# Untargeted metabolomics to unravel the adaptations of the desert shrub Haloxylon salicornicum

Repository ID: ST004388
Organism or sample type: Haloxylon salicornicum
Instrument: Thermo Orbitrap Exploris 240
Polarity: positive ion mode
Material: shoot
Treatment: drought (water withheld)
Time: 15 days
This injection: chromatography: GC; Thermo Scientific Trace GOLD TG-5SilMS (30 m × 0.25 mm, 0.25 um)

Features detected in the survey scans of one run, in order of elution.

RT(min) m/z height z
11.56 129.036 1.7e7 -
11.56 214.107 1.2e7 -
11.56 219.105 1.0e7 -
11.56 86.042 6.5e7 -
11.56 246.134 4.1e7 1
11.56 156.084 2.9e7 -
11.56 128.089 1.2e7 -
11.56 135.029 1.1e7 -
11.56 60.031 1.0e7 -
11.56 61.010 5.7e7 -
11.56 172.097 5.2e7 -
11.56 151.024 4.0e7 -
11.56 133.013 2.2e7 -
11.56 58.023 1.4e7 -
11.56 112.058 1.2e7 -
11.56 91.057 6.6e7 -
11.56 133.050 3.6e7 -
11.56 131.034 3.1e7 -
11.56 130.050 1.9e7 -
11.56 76.026 1.3e7 -
11.56 117.019 1.3e7 -
11.57 72.039 1.0e7 -
11.57 214.071 1.0e7 -
11.57 43.000 2.2e7 -
11.57 118.014 1.3e7 -
11.57 92.053 1.2e7 -
11.57 393.139 1.1e7 1
11.57 140.089 1.0e7 -
11.57 93.037 9.9e6 -
11.59 171.077 1.1e7 -
11.59 189.087 4.0e7 -
11.61 155.100 4.8e7 -
11.64 447.109 2.0e7 1
11.70 59.031 1.2e7 -
11.70 45.016 2.3e7 1
11.70 292.134 3.8e7 1
11.70 220.094 1.2e7 1
11.70 129.037 1.2e7 -
11.70 61.010 1.0e7 -
11.70 117.037 2.6e7 -
11.70 89.042 1.5e7 1
11.70 59.031 1.4e7 1
11.70 217.107 1.4e7 -
11.70 45.016 2.5e7 -
11.70 74.046 1.6e7 1
11.70 150.045 1.5e7 -
11.71 151.024 1.5e7 -
11.71 130.044 1.1e7 -
11.71 61.010 1.1e7 -
11.71 151.041 1.1e7 -
11.71 156.084 4.9e7 -
11.71 91.057 2.3e7 1
11.71 147.066 4.5e7 -
11.71 245.102 9.6e6 -
11.71 167.055 1.6e7 -
11.71 59.031 1.4e7 -
11.71 59.031 1.2e7 -
11.73 129.073 2.3e7 1
11.76 73.047 5.1e7 -
11.77 120.081 2.3e7 1
11.79 142.105 1.6e7 -
11.82 117.073 1.7e7 1
11.82 131.052 9.9e6 -
11.82 219.123 2.2e7 1
11.82 129.073 2.0e7 1
11.83 61.010 1.1e7 -
11.84 61.010 1.5e7 -
11.84 75.026 7.2e7 -
11.84 151.024 3.6e7 -
11.84 61.010 1.8e7 -
11.84 74.046 1.5e7 1
11.84 163.097 1.2e7 -
11.84 231.086 2.2e7 1
11.84 151.041 2.1e7 1
11.84 68.997 2.0e7 1
11.84 133.013 1.5e7 1
11.84 99.026 1.3e7 1
11.84 333.100 3.5e7 1
11.84 167.055 2.9e7 -
11.84 150.044 2.7e7 1
11.84 305.105 2.6e7 1
11.84 239.095 1.7e7 1
11.84 91.057 1.5e7 -
11.85 171.011 5.2e7 -
11.85 45.016 3.7e7 1
11.85 221.084 3.4e7 -
11.85 218.102 2.9e7 1
11.85 100.058 1.5e7 1
11.85 59.031 1.1e7 -
11.85 46.995 1.1e7 -
11.85 220.100 3.5e7 1
11.85 45.016 3.4e7 -
11.85 59.031 9.9e6 -
11.86 393.140 9.7e6 1
11.89 45.016 1.3e7 -
11.90 59.031 1.6e7 -
11.90 61.010 1.5e7 -
11.90 129.073 1.6e7 -
11.90 75.026 4.9e7 -
11.91 151.041 4.3e7 -
11.91 59.031 3.6e7 1
11.91 133.013 2.0e7 -
11.91 150.044 5.8e7 1
11.91 74.046 5.1e7 1
11.91 129.037 4.7e7 -
11.91 103.057 1.3e7 1
11.91 83.013 1.1e7 -
11.91 45.016 7.2e7 -
11.91 61.010 2.8e7 -
11.91 291.126 2.3e7 -
11.91 143.052 1.8e7 1
11.91 221.084 1.7e7 -
11.91 46.995 1.5e7 -
11.91 204.063 1.4e7 -
11.91 245.102 1.3e7 1
11.91 43.000 1.2e7 -
11.91 133.050 1.0e7 -
11.91 220.094 6.0e7 -
11.91 167.055 5.8e7 -
11.91 130.044 5.7e7 1
11.91 151.024 5.4e7 -
11.91 89.042 4.9e7 1
11.91 205.107 2.7e7 1
11.91 55.018 2.2e7 -
11.91 102.049 1.5e7 1
11.91 148.065 1.5e7 -
11.91 189.076 2.3e7 -
11.91 131.034 1.7e7 -
11.91 319.121 1.0e7 1
11.92 217.071 1.1e7 -
11.97 73.047 5.6e7 1
11.97 59.031 1.2e7 -
11.97 59.031 1.5e7 1
11.98 73.047 6.8e7 -
11.98 174.113 5.2e7 -
12.04 73.047 3.5e7 -
12.07 275.149 2.3e7 1
12.07 259.118 9.6e6 1
12.07 91.057 2.0e7 -
12.08 61.011 1.0e7 -
12.09 203.092 1.9e7 1
12.09 247.118 2.0e7 1
12.09 75.026 6.2e7 1
12.09 151.024 2.6e7 -
12.09 157.068 2.4e7 -
12.09 61.011 1.3e7 -
12.09 231.087 1.1e7 1
12.09 45.016 2.8e7 1
12.09 150.045 2.0e7 -
12.09 151.041 1.6e7 1
12.09 133.013 1.0e7 -
12.10 147.066 6.0e7 -
12.10 59.031 1.7e7 1
12.10 74.046 2.0e7 -
12.10 167.055 2.2e7 -
12.10 117.037 3.6e7 1
12.10 91.057 2.5e7 -
12.10 89.042 1.5e7 1
12.10 56.050 1.2e7 -
12.10 306.150 3.5e7 1
12.10 59.031 1.9e7 -
12.10 75.044 1.2e7 1
12.10 117.073 2.9e7 1
12.10 234.110 1.2e7 -
12.10 205.107 9.9e6 -
12.11 84.044 3.8e7 -
12.11 114.073 1.8e7 -
12.11 56.050 1.7e7 -
12.11 98.060 1.6e7 -
12.11 99.092 1.5e7 1
12.11 158.063 9.6e6 -
12.11 114.115 1.8e7 1
12.11 56.050 1.7e7 -
12.11 59.031 1.4e7 -
12.12 271.081 1.2e7 1
12.15 72.039 1.0e7 -
12.15 61.010 1.0e7 -
12.15 186.094 4.1e7 1
12.15 216.123 2.6e7 1
12.16 72.039 1.3e7 -
12.16 59.031 1.4e7 -
12.16 72.039 1.2e7 -
12.16 61.010 2.6e7 -
12.17 61.010 3.4e7 -
12.17 59.031 3.1e7 1
12.17 234.110 1.8e7 -
12.17 75.026 6.5e7 -
12.17 117.073 3.5e7 1
12.17 74.046 7.3e7 1
12.17 151.024 7.3e7 -
12.17 75.044 5.2e7 1
12.17 294.131 2.4e7 1
12.17 89.042 2.3e7 1
12.17 116.065 1.7e7 -
12.17 133.050 1.4e7 -
12.17 231.087 1.1e7 1
12.17 58.023 1.1e7 -
12.17 231.123 9.6e6 1
12.17 306.149 6.1e7 1
12.17 143.052 5.8e7 -
